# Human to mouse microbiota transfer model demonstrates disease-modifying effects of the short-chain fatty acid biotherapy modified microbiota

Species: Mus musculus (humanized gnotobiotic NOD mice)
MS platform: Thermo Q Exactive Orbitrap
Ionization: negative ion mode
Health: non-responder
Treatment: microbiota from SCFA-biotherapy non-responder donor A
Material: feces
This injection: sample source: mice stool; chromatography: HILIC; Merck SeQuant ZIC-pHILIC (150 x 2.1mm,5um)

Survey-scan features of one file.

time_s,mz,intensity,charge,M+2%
664,329.135,3.5e5,-,-
665,515.155,6.8e5,-,-
665,593.149,6.4e5,-,-
665,251.023,5.6e5,-,-
665,115.004,5.5e5,-,-
665,148.063,5.5e5,-,-
665,385.171,3.8e5,-,-
665,145.062,3.8e5,-,-
665,277.129,9.2e5,-,-
665,267.050,7.9e5,-,-
665,144.030,6.4e5,-,-
665,232.054,6.2e5,-,-
665,236.055,5.9e5,-,-
665,213.052,5.0e5,-,-
665,137.024,4.4e5,-,-
665,212.067,3.6e5,-,-
665,261.084,3.4e5,-,-
666,276.073,1.5e6,-,-
666,360.142,8.4e5,-,-
666,261.134,7.8e5,-,-
666,241.083,6.4e5,-,-
666,297.109,4.3e5,-,-
666,283.264,3.9e5,-,-
666,281.104,3.5e5,-,-
667,89.024,1.7e6,-,-
667,345.094,4.9e5,-,-
667,245.103,4.9e5,-,-
667,303.120,4.8e5,-,-
667,376.161,4.0e5,-,-
667,275.113,3.8e5,-,-
667,340.103,3.5e5,-,-
668,218.067,1.7e6,-,-
668,204.030,1.3e6,-,-
668,186.041,4.6e5,-,-
668,217.082,3.9e5,-,-
669,332.078,1.2e6,1,-
669,171.077,6.7e5,-,-
669,117.019,5.5e5,-,-
669,373.125,4.2e5,-,-
669,402.140,3.5e5,-,-
669,491.186,3.5e5,-,-
670,239.104,2.9e6,-,-
670,182.057,2.4e6,-,-
670,267.097,1.1e6,-,-
670,252.087,8.9e5,-,-
670,116.072,8.4e5,-,-
670,234.052,7.8e5,-,-
670,285.061,6.2e5,-,-
670,257.114,4.7e5,-,-
670,231.124,4.3e5,-,-
670,513.137,3.8e5,-,-
671,260.077,2.4e6,-,-
671,350.120,8.0e5,-,-
671,411.136,5.6e5,-,-
671,140.049,5.2e5,-,-
671,136.040,4.3e5,-,-
671,347.096,3.6e5,-,-
671,187.108,3.6e5,-,-
672,137.036,3.3e6,-,-
672,309.107,3.3e6,1,-
672,89.024,1.9e6,-,-
672,191.083,1.7e6,1,-
672,246.061,1.3e6,-,-
672,338.110,6.6e5,-,-
672,184.025,5.4e5,-,-
672,344.098,4.7e5,-,-
672,243.062,4.5e5,-,-
672,313.105,3.6e5,-,-
672,298.056,3.4e5,-,-
673,202.018,2.9e6,1,-
673,421.135,1.7e6,-,-
673,179.082,1.7e6,-,-
673,197.093,1.1e6,-,-
673,320.173,9.5e5,-,-
673,296.100,9.3e5,-,-
673,288.081,7.5e5,-,-
673,233.046,4.7e5,-,-
673,325.139,4.3e5,-,-
673,221.012,3.6e5,-,-
673,221.093,3.4e5,-,-
674,167.002,1.9e6,-,-
674,269.114,1.8e6,-,-
674,188.101,1.0e6,-,-
674,347.113,7.3e5,-,-
674,325.097,5.8e5,-,-
674,323.124,5.3e5,-,-
674,326.124,4.6e5,-,-
674,391.124,4.3e5,-,-
674,200.065,4.2e5,-,-
674,147.066,3.6e5,-,-
674,215.067,3.4e5,-,-
675,446.178,1.6e6,1,-
675,197.012,1.3e6,-,-
675,284.045,9.5e5,-,-
675,428.142,6.3e5,-,-
675,578.219,8.5e5,-,-
675,291.072,7.6e5,-,-
675,159.038,6.4e5,-,-
675,394.161,5.8e5,-,-
675,372.129,4.7e5,-,-
